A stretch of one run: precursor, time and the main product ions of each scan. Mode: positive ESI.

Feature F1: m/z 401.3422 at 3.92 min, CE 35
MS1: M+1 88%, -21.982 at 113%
111.9296 216
274.9322 219
389.6976 224
401.3421 999

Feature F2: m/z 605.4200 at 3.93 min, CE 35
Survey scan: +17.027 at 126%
75.0018 47
106.8489 55
123.8971 42
142.0588 41
215.9703 53
263.1436 49
394.7365 41
476.7289 47
605.4244 999

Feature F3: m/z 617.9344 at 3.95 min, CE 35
83.9920 249
102.0664 260
105.0694 335
250.2523 509
269.7588 365
332.2249 999
441.4751 324
600.4658 458

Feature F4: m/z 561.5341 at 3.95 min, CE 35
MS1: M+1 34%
173.4631 29
543.5241 73
561.5341 999

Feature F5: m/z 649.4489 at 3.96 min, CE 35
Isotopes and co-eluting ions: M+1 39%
82.3612 57
99.4303 45
110.4757 44
133.6782 53
173.4635 366
204.6025 49
310.6014 51
419.9389 54
471.7939 63
649.4481 999

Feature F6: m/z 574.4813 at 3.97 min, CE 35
134.1027 245
203.1492 239
283.0845 242
300.2943 269
350.2365 565
439.2509 260
439.3318 490
463.7301 243
526.8404 271
574.4812 999

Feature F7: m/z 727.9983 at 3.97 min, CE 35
84.1025 335
89.0600 999
133.0864 715
150.8142 364
163.0711 380
177.1124 529
209.1124 364
371.7100 395
414.8803 378
417.4876 412
421.6829 413
423.6632 348
496.8319 383
500.6604 323
553.8788 356
652.1646 360
663.8970 485
674.0136 389

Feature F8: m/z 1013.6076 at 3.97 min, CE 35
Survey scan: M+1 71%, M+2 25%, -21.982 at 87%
464.2153 5
501.3453 7
519.3556 27
535.2529 5
636.4125 36
681.4348 7
682.4178 48
783.4809 57
811.4780 6
828.5018 6
829.4861 86
896.5645 58
941.5859 5
942.5694 134
1013.6066 999

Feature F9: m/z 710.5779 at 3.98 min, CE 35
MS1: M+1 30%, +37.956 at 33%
86.0968 999
118.0868 71
171.1501 104
185.1659 127
213.1609 85
217.1558 899
292.3015 53
330.2409 133
336.2913 103
421.3819 548
449.3770 490
466.4038 107
467.3877 98
548.4443 52
552.4401 148
566.4561 318
637.5317 96
665.5253 333

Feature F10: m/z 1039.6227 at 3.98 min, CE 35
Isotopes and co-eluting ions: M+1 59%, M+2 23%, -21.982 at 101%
159.0913 10
452.3715 11
481.3694 8
527.3630 8
545.3713 30
582.2924 10
662.4291 39
708.4332 59
809.4960 70
810.5049 8
855.5009 106
892.5727 9
922.5801 68
923.5959 8
966.6386 10
968.5845 162
994.6331 25
1039.6229 999

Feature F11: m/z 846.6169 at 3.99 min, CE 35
90.9243 378
98.9405 408
109.8988 395
124.1515 530
152.9880 499
213.2430 999
288.0135 698
356.4142 775
379.0919 864
412.8922 712
451.4571 792
492.0717 746

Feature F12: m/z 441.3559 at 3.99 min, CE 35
89.0595 426
102.1034 203
349.3156 229
421.1703 205
441.3554 999

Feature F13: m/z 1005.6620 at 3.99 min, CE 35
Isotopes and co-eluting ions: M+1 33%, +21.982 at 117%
120.0804 342
207.1125 239
235.1075 115
266.9090 103
300.1331 171
318.1440 383
336.1538 147
337.0460 123
347.8857 112
376.3023 109
403.2328 103
452.8163 142
479.3830 121
505.4852 130
564.2809 307
578.2961 271
582.2911 738
596.3073 999

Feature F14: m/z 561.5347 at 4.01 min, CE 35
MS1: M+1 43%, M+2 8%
543.5239 78
561.5339 999

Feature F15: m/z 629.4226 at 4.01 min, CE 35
89.0594 999
98.9836 481
103.0386 501
133.0857 887
242.2196 469
349.1810 666
372.6544 329
415.2552 475
416.2567 419
505.3846 358
546.9111 388
612.4405 504

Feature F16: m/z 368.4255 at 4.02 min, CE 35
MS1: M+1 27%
65.0060 7
71.0854 9
85.1008 10
90.9762 9
133.9144 6
159.1093 7
164.9202 14
248.8231 8
286.3540 7
318.8437 9
368.4252 999

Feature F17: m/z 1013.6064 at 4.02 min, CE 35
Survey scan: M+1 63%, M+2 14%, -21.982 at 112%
501.3439 13
519.3549 22
535.2521 9
601.1836 6
636.4114 33
682.4177 48
720.0790 5
760.7570 5
783.4790 50
829.4846 82
862.3112 5
880.5654 7
896.5628 61
924.5576 6
942.5678 136
963.1948 6
976.2617 6
1013.6053 999

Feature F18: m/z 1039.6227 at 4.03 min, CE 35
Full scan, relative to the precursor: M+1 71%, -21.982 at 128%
207.0824 7
212.9292 9
255.0688 12
435.3651 10
510.9198 10
545.3708 37
642.7661 9
662.4299 39
681.2286 11
708.4337 55
764.9947 12
809.4970 66
855.5020 102
916.2945 10
922.5814 72
968.5846 120
994.6317 18
1039.6224 999

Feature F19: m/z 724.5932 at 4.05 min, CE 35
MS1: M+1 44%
86.0968 999
132.1025 77
185.1659 152
213.1610 74
231.1716 566
292.3017 62
308.2967 57
336.2919 86
344.2570 81
413.2787 46
421.3821 527
449.3772 339
467.3877 87
548.4464 43
566.4563 249
580.4722 56
651.5457 87
679.5412 236

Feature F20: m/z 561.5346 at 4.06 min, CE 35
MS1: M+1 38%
173.4574 28
173.4669 10
543.5237 81
561.5339 999

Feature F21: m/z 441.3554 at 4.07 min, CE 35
77.9866 227
89.0595 356
93.0912 231
116.1003 263
133.0854 481
164.8840 226
170.9459 239
222.1993 249
339.9059 252
412.8842 237
441.3552 999

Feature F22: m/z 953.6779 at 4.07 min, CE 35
104.0520 134
168.1069 231
177.1118 243
181.8681 318
220.8785 248
258.7804 246
361.9355 243
559.5887 275
953.6736 999

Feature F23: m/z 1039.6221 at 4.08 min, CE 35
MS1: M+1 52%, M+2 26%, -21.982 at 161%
116.0600 21
184.8194 25
192.1278 24
236.1319 32
315.8335 27
343.0084 33
390.7629 28
511.4651 31
708.4359 38
809.4987 53
855.5031 62
915.6626 35
922.5798 91
968.5856 124
1039.6230 999

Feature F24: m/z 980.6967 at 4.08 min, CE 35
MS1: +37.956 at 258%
101.0543 476
109.8789 504
113.9573 572
124.8523 861
201.8915 762
251.9758 918
252.0799 775
265.9560 910
277.1625 824
493.9053 912
567.9116 999

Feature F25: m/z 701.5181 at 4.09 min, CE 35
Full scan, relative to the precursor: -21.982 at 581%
265.1532 9
279.1695 7
376.2854 29
378.2391 18
443.3642 23
459.3595 13
489.3700 160
542.4327 32
558.4272 58
572.4433 9
588.3807 8
588.4386 317
602.4546 41
671.5125 58
701.5235 999

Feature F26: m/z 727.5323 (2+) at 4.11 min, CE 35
173.4619 152
231.1697 39
232.1730 48
233.1742 30
402.2975 24
423.3839 51
424.3876 26
451.3790 44
452.3813 27
469.3766 41
515.3803 123
568.4489 38
569.4590 45
614.4479 110
628.4642 132
682.5435 131
697.5215 38
727.5320 999

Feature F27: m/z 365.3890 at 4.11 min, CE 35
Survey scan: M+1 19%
66.0663 11
89.0593 15
105.0603 12
125.1684 14
222.9483 17
362.9504 12
365.3891 999

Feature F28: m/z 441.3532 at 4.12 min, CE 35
89.0594 999
114.8926 367
133.0853 536
193.1509 378
205.2138 368

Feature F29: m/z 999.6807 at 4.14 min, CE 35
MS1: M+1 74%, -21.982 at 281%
111.0738 14
111.0786 21
179.7943 8
216.1494 7
328.0023 7
336.7219 6
353.1999 7
366.2112 8
422.0606 8
522.1218 6
645.7668 9
841.4587 8
911.6374 9
927.6564 10
955.6553 62
971.6886 21
981.6699 28
999.6811 999

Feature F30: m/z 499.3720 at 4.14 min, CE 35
70.9126 405
75.0832 442
89.0594 999
101.1224 387
224.7692 443
340.2080 466
393.9390 470
452.9284 462

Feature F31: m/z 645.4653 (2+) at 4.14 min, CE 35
144.1760 67
171.3846 68
173.4595 999
173.4677 141
184.0729 851
284.3381 76
297.0616 73
301.9756 72
402.4863 69
476.1645 72
557.5698 81
610.5822 73
614.5468 84
647.4533 174
647.5084 142
647.6045 158
793.2693 78
831.9965 74

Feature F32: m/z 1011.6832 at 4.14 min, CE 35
121.9278 569
150.0309 627
165.8222 696
223.9345 700
297.8099 806
317.1952 847
376.6996 741
493.5248 899
549.5916 862
552.8177 999

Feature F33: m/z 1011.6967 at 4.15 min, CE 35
111.0469 564
133.0851 725
136.8826 636
143.9731 569
150.9503 691
162.9494 656
168.0817 719
227.2426 849
236.7302 732
567.4667 881
608.9797 999
646.9724 961
690.0009 886
768.5694 875
900.6159 782

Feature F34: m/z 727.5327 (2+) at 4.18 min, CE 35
129.3321 13
133.0854 48
157.1752 15
173.4574 84
178.9419 16
182.3280 16
232.1724 17
424.3883 24
515.3806 94
534.5740 19
568.4417 21
614.4478 129
628.4644 44
682.5455 29
697.5233 33
727.5325 999
832.0227 25
1024.9292 20

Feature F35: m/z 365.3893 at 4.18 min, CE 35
93.1079 38
151.0960 47
161.8719 37
201.7839 37
263.1941 38
287.7336 37
296.8748 33
332.9673 41
365.3894 999

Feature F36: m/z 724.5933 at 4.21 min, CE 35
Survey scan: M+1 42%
86.0968 957
132.1025 86
185.1660 153
213.1607 121
231.1716 999
292.3019 55
336.2910 66
344.2568 148
413.2775 55
421.3822 540
449.3772 489
467.3877 133
520.4468 48
548.4460 113
566.4563 586
580.4684 44
651.5461 153
679.5419 457

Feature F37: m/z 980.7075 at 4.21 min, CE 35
138.8251 680
148.0780 678
152.9925 746
246.9345 786
305.9529 981
370.1801 934
382.4399 925
425.2138 875
437.3417 921
506.1786 914
671.9816 842
871.0115 999

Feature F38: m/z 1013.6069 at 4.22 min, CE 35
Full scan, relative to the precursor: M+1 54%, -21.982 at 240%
131.9403 6
132.1199 6
260.7964 8
270.0214 8
519.3541 27
611.5646 11
636.4116 35
646.3201 12
657.3276 9
682.4165 43
742.5279 10
783.4802 56
828.5027 8
829.4855 92
896.5639 107
915.4810 8
942.5688 107
1013.6058 999

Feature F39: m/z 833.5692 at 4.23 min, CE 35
89.0595 723
101.1169 512
104.0441 561
107.8678 484
117.1376 537
130.0208 613
133.0854 685
159.8362 755
177.2271 736
234.2394 787
314.3146 999
331.6533 882
370.1232 854
404.6806 866
443.8411 866
465.8495 977
494.3171 954
558.5470 808

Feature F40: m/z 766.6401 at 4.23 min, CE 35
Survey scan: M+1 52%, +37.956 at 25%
86.0962 999
94.9578 171
245.1858 864
247.1429 379
362.4340 411
421.3789 489
500.1049 372
580.4691 629

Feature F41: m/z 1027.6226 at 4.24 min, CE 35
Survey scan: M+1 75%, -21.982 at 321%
127.9387 18
132.8501 18
198.2350 26
650.4237 33
782.5525 28
797.4916 65
829.4822 35
843.5012 115
910.5762 40
942.5552 52
956.5840 102
1027.6202 999

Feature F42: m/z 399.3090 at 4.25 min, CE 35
71.0853 132
131.0352 140
276.8153 158
296.2946 186
399.3081 999

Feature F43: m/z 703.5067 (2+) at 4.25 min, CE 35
133.0854 66
173.4583 535
184.0729 999
231.1700 244
314.7817 54
447.3936 157
451.3297 174
475.3894 152
493.3997 94
511.4906 85
529.5026 80
536.9227 52
592.4672 140
677.5521 60
687.5399 78
705.4945 66
705.5515 180
1346.9598 58

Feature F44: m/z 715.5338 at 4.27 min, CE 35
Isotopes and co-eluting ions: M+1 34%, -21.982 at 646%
89.0598 13
279.1693 18
376.2856 33
392.2538 7
443.3637 31
470.3765 8
489.3700 145
556.4489 27
572.4431 42
601.4691 8
602.4540 334
685.5284 48
715.5392 999

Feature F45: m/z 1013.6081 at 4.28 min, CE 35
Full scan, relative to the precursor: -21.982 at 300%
104.0344 8
107.0249 9
111.8675 10
115.1562 10
201.9517 13
234.2024 15
255.7877 21
519.3534 32
631.8748 16
636.4097 37
682.4144 31
757.7058 16
783.4790 66
829.4818 78
855.7780 17
896.5577 107
942.5672 78
1013.6025 999

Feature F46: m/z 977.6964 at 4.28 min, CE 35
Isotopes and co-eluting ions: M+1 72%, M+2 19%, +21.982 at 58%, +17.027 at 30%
112.0752 158
187.1434 83
196.1459 82
215.1367 98
341.1818 79
392.3900 87
540.3137 324
558.3237 999
695.6387 78
710.5213 88
959.6882 257
977.6996 490

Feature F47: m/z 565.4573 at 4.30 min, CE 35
89.0595 184
117.1346 123
151.0750 241
165.0905 232
169.0745 125
172.0275 125
203.1064 246
427.3562 286
477.8323 149
502.3886 999

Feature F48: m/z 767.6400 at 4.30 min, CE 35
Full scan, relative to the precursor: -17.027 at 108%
86.0961 999
86.0985 158
87.0996 191
93.0602 164
111.0493 185
206.7744 306
245.1852 978
246.1889 323
277.7034 278
424.2232 323
430.4478 331
522.8395 319
722.5754 385

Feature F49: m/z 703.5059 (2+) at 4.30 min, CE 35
133.0856 146
173.4606 999
184.0728 566
227.8136 76
231.1695 71
247.6844 70
265.2424 74
307.2958 73
406.4452 89
447.3972 83
451.3307 92
469.1454 81
495.8470 80
514.7269 83
705.5180 88
705.5388 92
756.5314 79
1365.8738 94

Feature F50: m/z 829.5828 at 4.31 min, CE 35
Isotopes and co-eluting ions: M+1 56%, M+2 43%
89.0263 165
95.0672 162
111.0913 347
123.0133 223
219.1737 999
335.1069 301
378.6604 355
430.6978 348
755.3185 404
829.5774 520

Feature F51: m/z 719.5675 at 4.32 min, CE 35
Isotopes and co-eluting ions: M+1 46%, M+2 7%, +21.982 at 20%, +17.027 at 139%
86.0968 999
87.1001 125
132.1022 64
199.1813 81
200.1651 45
227.1771 94
245.1875 403
246.1907 180
447.3977 94
448.4012 259
475.3932 129
476.3960 310
494.4066 115
561.4847 50
589.4759 58
606.4855 51
607.4916 184
692.5826 127

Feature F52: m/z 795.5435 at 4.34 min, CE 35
86.0261 60
95.8987 72
99.9624 78
104.9321 67
109.9661 72
110.9705 83
117.9314 93
118.0803 79
118.1570 92
125.0463 100
171.9370 119
212.9003 119
439.2543 130
556.4595 135
636.8056 130
795.5432 999

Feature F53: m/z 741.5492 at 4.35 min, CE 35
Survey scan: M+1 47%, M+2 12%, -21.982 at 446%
86.0961 13
151.0534 8
192.0504 9
196.9127 10
250.7581 10
256.1432 11
295.9918 11
321.1759 12
392.2520 14
402.2974 27
410.9682 11
469.3753 31
515.3810 123
582.4587 29
598.4551 47
628.4645 278
711.5386 37
741.5486 999

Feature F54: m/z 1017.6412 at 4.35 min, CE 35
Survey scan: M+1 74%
113.9637 402
132.0329 400
133.0527 378
135.0824 359
159.0911 773
260.9113 517
376.1664 550
477.3817 999
582.2905 891
668.4435 816
947.6655 526

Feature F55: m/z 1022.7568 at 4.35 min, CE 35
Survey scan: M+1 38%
134.9183 216
159.9449 281
255.9120 375
256.0224 309
266.0805 323
530.5878 354
558.3186 505
559.3241 946
559.7250 364
960.2693 425
978.6971 999

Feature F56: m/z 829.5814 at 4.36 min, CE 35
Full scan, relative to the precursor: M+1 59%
92.8574 362
153.9036 482
213.1173 784
311.2942 999
363.4029 668
647.2219 722

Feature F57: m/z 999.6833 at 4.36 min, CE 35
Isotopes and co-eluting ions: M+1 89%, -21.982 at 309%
131.7152 30
147.3398 50
147.3484 50
147.3588 98
147.3678 49
147.3781 31
152.2299 27
163.2762 26
173.4593 265
174.5040 34
174.5442 32
183.3417 28
183.3500 37
183.5556 33
361.5077 37
609.0078 47
955.6524 78
999.6810 999

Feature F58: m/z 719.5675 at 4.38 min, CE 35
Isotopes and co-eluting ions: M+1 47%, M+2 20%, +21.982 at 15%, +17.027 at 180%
86.0968 999
110.0966 42
132.1025 33
154.1594 37
199.1815 92
200.1655 63
227.1766 102
245.1874 496
334.3129 35
358.2724 37
447.3977 300
475.3927 437
493.4040 91
560.4809 43
588.4733 36
606.4874 138
691.5786 62
719.5637 42

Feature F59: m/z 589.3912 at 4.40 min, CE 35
128.0381 244
144.0804 749
165.0906 910
222.9564 279
250.7372 255
559.7675 262
564.0847 292
589.3903 999

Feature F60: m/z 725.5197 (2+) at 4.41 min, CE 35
133.0856 807
134.0891 281
140.3351 171
146.6390 162
152.2297 177
153.4930 176
154.1311 150
173.4562 999
173.4658 938
174.9021 197
177.1117 347
178.7315 184
190.1599 196
191.9218 192
199.1236 178
1115.4899 268
1449.8215 277

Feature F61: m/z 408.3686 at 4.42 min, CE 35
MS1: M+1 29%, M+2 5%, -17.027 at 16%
72.0292 522
124.1203 492
125.1184 643
189.7958 599
195.1226 999
195.7678 613
227.8209 608
242.2193 726
278.8951 472
327.2036 566

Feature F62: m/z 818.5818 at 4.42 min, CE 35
89.0595 596
116.1103 321
133.0855 749
196.0321 461
260.7380 439
619.6086 554
726.7413 999
758.6099 587

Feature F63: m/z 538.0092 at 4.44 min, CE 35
89.0595 999
98.0000 488
133.0855 933
191.1759 551
207.8765 524
432.3526 507

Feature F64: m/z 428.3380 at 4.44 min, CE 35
89.0594 371
103.0388 413
135.0117 343
153.8345 284
170.1550 272
180.0077 286
322.1890 322
361.3696 290
367.6721 339
410.2517 999

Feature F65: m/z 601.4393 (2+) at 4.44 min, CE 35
112.8022 141
115.4515 147
127.7805 137
133.0855 729
173.4637 999
177.1117 382
286.2092 174
299.0815 182
308.5662 239
335.2692 624
338.0042 184
361.1182 226
485.0674 202
603.5451 824
707.4705 229
709.7991 227
999.2933 219
1041.1301 236

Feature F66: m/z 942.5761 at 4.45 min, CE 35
102.0724 509
104.0944 575
115.9847 755
121.9325 689
125.8969 726
133.9694 643
147.0253 720
353.7452 882
368.3966 877
373.6692 952
380.9506 814
402.4742 970
504.1124 996
544.1149 939
888.4379 999

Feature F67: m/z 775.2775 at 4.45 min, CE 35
89.0593 603
116.9900 462
122.9931 586
124.8600 502
133.0857 999
211.1162 717
238.8828 896
244.8452 713
469.4671 775

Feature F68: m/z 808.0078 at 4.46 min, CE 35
91.8609 393
115.0326 542
133.8206 584
140.0954 658
146.9308 614
175.2176 840
312.0819 725
315.7358 858
435.4909 941
440.3734 881
737.7991 999

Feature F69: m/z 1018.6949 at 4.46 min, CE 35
99.8769 458
105.0015 471
129.9601 644
249.2800 889
275.7017 851
298.9030 968
314.3079 835
444.3116 999
525.9327 994

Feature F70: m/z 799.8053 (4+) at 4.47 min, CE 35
173.4566 999
173.4662 587
177.1117 227
191.6304 105
221.1374 118
261.2368 93
313.3093 187
357.3358 96
419.9614 101
426.8181 94
439.2292 96
448.0992 94
539.5206 170
791.0396 360
791.5370 145
956.4450 101
1267.9332 104
1873.4934 124

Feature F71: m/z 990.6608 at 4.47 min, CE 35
106.0189 168
136.9975 183
142.9298 223
160.8507 183
163.1111 335
219.1737 742
227.7895 232
264.2537 240
372.3257 277
471.2018 999
563.2254 369
583.3243 864
637.2619 761
641.8510 292
677.9393 270
693.3288 422
804.4907 309

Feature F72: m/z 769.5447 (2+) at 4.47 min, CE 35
131.1369 67
134.0087 64
150.3688 64
153.2549 77
173.4608 999
178.8042 77
181.5647 69
233.9713 85
237.3553 76
246.6009 82
288.9978 79
565.4379 94
681.9445 89
741.0779 84
794.4126 89
891.5996 85

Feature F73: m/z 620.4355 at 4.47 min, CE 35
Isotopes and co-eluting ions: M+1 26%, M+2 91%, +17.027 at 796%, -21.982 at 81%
89.0595 256
133.0856 219
177.1120 85
178.1642 73
208.9895 71
227.1999 106
233.1888 144
277.2158 270
321.2416 94
334.2411 125
352.2505 104
597.9665 86
603.4098 279
620.4401 999

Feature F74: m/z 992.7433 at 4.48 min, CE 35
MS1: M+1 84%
101.0863 397
110.9032 405
112.9660 442
272.8064 661
336.7098 668
464.0900 805
558.3252 750
911.4363 689
977.6985 999

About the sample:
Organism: Homo sapiens
Acquired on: Obitrap ID-X Tribrid
Time: 219 days post-mortem
Method: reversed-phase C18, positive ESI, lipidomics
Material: tibial bone
Decomposition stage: Skeletonised
Clinical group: deceased body donor
Dataset: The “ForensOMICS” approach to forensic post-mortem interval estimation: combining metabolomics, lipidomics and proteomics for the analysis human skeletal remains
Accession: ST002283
